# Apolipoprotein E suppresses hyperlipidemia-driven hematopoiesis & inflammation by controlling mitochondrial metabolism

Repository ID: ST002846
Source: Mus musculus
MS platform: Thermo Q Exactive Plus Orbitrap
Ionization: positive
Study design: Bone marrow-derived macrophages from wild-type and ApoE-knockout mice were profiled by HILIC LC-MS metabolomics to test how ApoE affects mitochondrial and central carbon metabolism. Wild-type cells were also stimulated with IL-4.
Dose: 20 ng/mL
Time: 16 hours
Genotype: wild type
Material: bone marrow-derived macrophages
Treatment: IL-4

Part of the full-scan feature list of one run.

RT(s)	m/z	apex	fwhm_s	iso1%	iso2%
751	284.8699	2.1e5	9	-	-
751	395.1953	2.0e5	7	-	-
751	735.1019	1.9e5	9	-	-
751	351.1581	1.9e5	9	-	-
751	170.0923	1.7e5	7	-	-
751	205.9471	1.7e5	10	-	-
751	301.1870	1.6e5	12	-	-
751	422.1952	1.6e5	9	-	-
751	300.8437	1.6e5	7	-	-
751	239.0315	1.5e5	12	-	-
751	297.0345	1.1e5	14	-	-
751	187.0616	1.0e5	9	-	-
751	324.1582	9.9e4	15	-	-
751	112.0505	9.1e4	35	-	-
751	129.0659	9.0e4	27	-	-
751	193.1183	8.8e4	9	-	-
751	180.1052	7.9e4	49	-	-
751	149.0639	7.7e4	27	-	-
753	158.9125	1.7e6	10	-	-
753	262.8880	1.5e6	8	-	-
753	278.8618	6.4e5	8	-	-
753	175.1078	5.7e5	25	-	-
753	252.1078	5.5e5	18	-	-
753	190.1075	4.1e5	20	-	-
753	310.1131	4.0e5	17	-	-
753	382.8367	2.5e5	8	-	-
753	224.9918	2.5e5	12	-	-
753	162.1125	2.2e5	14	-	-
753	144.9344	1.9e5	10	-	-
753	257.0419	1.6e5	22	-	-
753	398.8107	1.6e5	7	-	-
753	69.0448	1.6e5	67	-	-
753	377.8817	1.4e5	7	-	-
753	264.8838	1.3e5	7	-	-
753	252.1445	1.3e5	23	-	-
753	294.8356	1.0e5	7	-	-
753	282.1183	1.0e5	15	-	-
753	259.9514	8.8e4	10	-	-
755	257.9326	1.8e6	8	-	-
755	137.9832	1.6e6	7	-	-
755	293.0979	1.2e6	10	11	-
755	252.9771	1.2e6	8	-	-
755	133.0278	1.1e6	8	-	-
755	248.0218	5.2e5	8	-	-
755	199.9391	3.3e5	10	-	-
755	273.9066	2.6e5	8	-	-
755	235.9504	2.6e5	7	-	-
755	153.9571	2.5e5	7	-	-
755	240.9060	2.1e5	8	-	-
755	179.0097	2.0e5	8	-	-
755	174.8865	1.6e5	14	-	-
755	372.9261	1.6e5	7	-	-
755	250.0380	1.2e5	8	-	-
755	292.1026	1.2e5	7	-	-
755	259.9285	1.1e5	7	-	-
755	218.9745	9.2e4	8	-	-
755	290.0073	8.0e4	7	-	-
756	473.9234	3.8e5	7	-	-
756	308.0910	3.2e5	25	-	-
756	260.0014	2.2e5	14	-	-
756	180.0881	2.2e5	8	-	-
756	230.9954	1.4e5	8	-	-
756	244.0237	1.1e5	8	-	-
756	192.0326	8.5e4	12	-	-
758	331.9923	8.3e5	8	-	-
758	310.1322	7.0e5	20	14	-
758	369.9481	5.2e5	10	-	-
758	212.1605	2.9e5	15	-	-
758	243.1337	2.9e5	18	-	-
758	367.9974	2.6e5	8	-	-
758	451.9413	2.5e5	7	-	-
758	272.0713	2.3e5	5	-	-
758	290.0822	2.0e5	8	-	-
758	302.0633	1.9e5	8	-	-
758	400.0934	1.8e5	7	-	-
758	327.0371	1.7e5	7	-	-
758	132.0827	1.4e5	13	-	-
758	358.1084	1.3e5	10	-	-
758	375.9557	1.1e5	12	-	-
758	428.1761	1.1e5	15	-	-
758	260.1607	9.9e4	17	-	-
758	326.0120	7.8e4	8	-	-
760	258.1101	1.3e6	20	9	-
760	248.0350	1.1e6	8	-	-
760	483.0453	6.4e5	8	-	-
760	754.0625	6.1e5	8	-	-
760	565.0096	5.7e5	8	-	-
760	337.1426	5.4e5	22	14	-
760	543.0290	4.1e5	8	-	-
760	196.0732	2.5e5	22	-	-
760	294.1548	2.5e5	17	-	-
760	280.1391	2.3e5	18	-	-
760	312.1553	2.3e5	13	-	-
760	278.1055	2.2e5	23	-	-
760	314.0566	1.9e5	8	-	-
760	408.1793	1.7e5	17	-	-
760	580.9838	1.6e5	8	-	-
760	238.0920	1.3e5	22	-	-
760	94.0526	1.3e5	156	-	-
760	220.0813	1.1e5	18	-	-
760	189.0580	1.0e5	17	-	-
760	507.0822	9.7e4	7	-	-
760	344.2276	9.4e4	18	-	-
760	439.1554	7.7e4	8	-	-
761	212.0515	1.0e6	13	-	-
761	381.0932	8.1e5	8	-	-
761	120.0656	4.1e5	23	-	-
761	132.0716	3.1e5	15	-	-
761	248.0875	2.7e5	12	-	-
761	776.0431	2.6e5	8	-	-
761	213.4913	2.2e5	10	-	-
761	266.1054	2.1e5	18	-	-
761	332.0668	2.1e5	8	-	-
761	210.6103	2.1e5	10	-	-
761	284.0799	1.8e5	18	-	-
761	184.0733	1.8e5	13	-	-
761	364.1421	1.5e5	17	-	-
761	198.0530	1.2e5	17	-	-
761	423.1024	1.2e5	7	-	-
761	275.0394	1.2e5	15	-	-
761	216.9985	1.1e5	8	-	-
761	308.1160	1.0e5	18	-	-
761	132.0197	9.4e4	7	-	-
761	228.1105	8.3e4	17	-	-
763	845.1482	1.4e6	8	25	-
763	461.0355	8.6e5	10	-	-
763	195.0168	7.0e5	10	-	-
763	275.0517	7.0e5	13	-	-
763	270.0963	6.9e5	8	-	-
763	343.1122	4.8e5	7	-	-
763	194.0324	4.6e5	12	-	-
763	191.0665	4.1e5	12	-	-
763	133.0739	3.8e5	13	-	-
763	122.9951	2.8e5	13	-	-
763	505.0270	2.4e5	8	-	-
763	397.1450	2.1e5	12	-	-
763	750.6208	2.1e5	7	-	-
763	123.9790	2.1e5	12	-	-
763	70.4563	1.5e5	7	-	-
763	186.0528	1.5e5	8	-	-
763	405.0684	1.3e5	7	-	-
763	292.0173	1.3e5	7	-	-
763	167.0448	1.1e5	10	-	-
763	381.1683	1.1e5	20	-	-
763	333.1169	1.1e5	8	-	-
763	316.0655	1.0e5	13	-	-
763	276.0664	1.0e5	8	-	-
763	327.9762	1.0e5	8	-	-
763	70.4551	7.4e4	7	-	-
764	136.0482	1.2e6	18	-	-
764	312.0022	8.6e5	10	-	-
764	231.9885	7.3e5	13	-	-
764	867.1300	5.7e5	8	-	-
764	212.0597	5.1e5	10	-	-
764	578.1127	4.4e5	10	-	-
764	325.1018	4.0e5	10	20	-
764	235.0220	3.8e5	13	-	-
764	212.0234	3.7e5	13	-	-
764	645.1045	2.7e5	7	-	-
764	672.0692	2.4e5	8	-	-
764	291.0166	2.3e5	13	-	-
764	212.0762	2.2e5	13	-	-
764	212.0142	1.9e5	12	-	-
764	132.0808	1.9e5	13	-	-
764	449.0324	1.4e5	8	-	-
764	789.1465	1.3e5	7	-	-
764	217.0111	1.1e5	8	-	-
764	469.0494	1.1e5	13	-	-
764	126.0663	1.1e5	15	-	-
764	212.0115	1.0e5	12	-	-
764	889.1109	1.0e5	7	-	-
764	202.1072	1.0e5	22	-	-
764	325.0922	7.8e4	7	-	-
766	253.9704	6.9e5	15	-	-
766	467.0426	6.3e5	12	-	-
766	389.0596	4.3e5	12	-	-
766	115.0633	3.1e5	33	-	-
766	678.0771	2.9e5	8	-	-
766	154.0587	1.7e5	13	-	-
766	311.0770	1.6e5	10	-	-
766	332.0427	1.5e5	15	-	-
766	271.9808	1.4e5	15	-	-
766	483.0169	1.3e5	8	-	-
766	600.0956	1.3e5	7	-	-
766	132.0851	9.6e4	10	-	-
768	256.0070	1.3e6	15	6	-
768	778.0959	4.0e5	10	24	-
768	211.9299	2.0e5	7	-	-
768	114.0617	1.6e5	10	-	-
768	338.0098	1.5e5	17	-	-
768	332.0018	1.1e5	18	-	-
768	156.0353	9.7e4	10	-	-
769	156.0768	1.0e6	13	-	-
769	295.1498	7.3e5	20	10	-
769	422.0358	4.9e5	13	-	-
769	219.0504	4.3e5	13	-	-
769	279.6862	2.7e5	17	34	-
769	296.1162	2.3e5	15	-	-
769	800.0783	2.1e5	10	-	-
769	430.1611	2.0e5	17	-	-
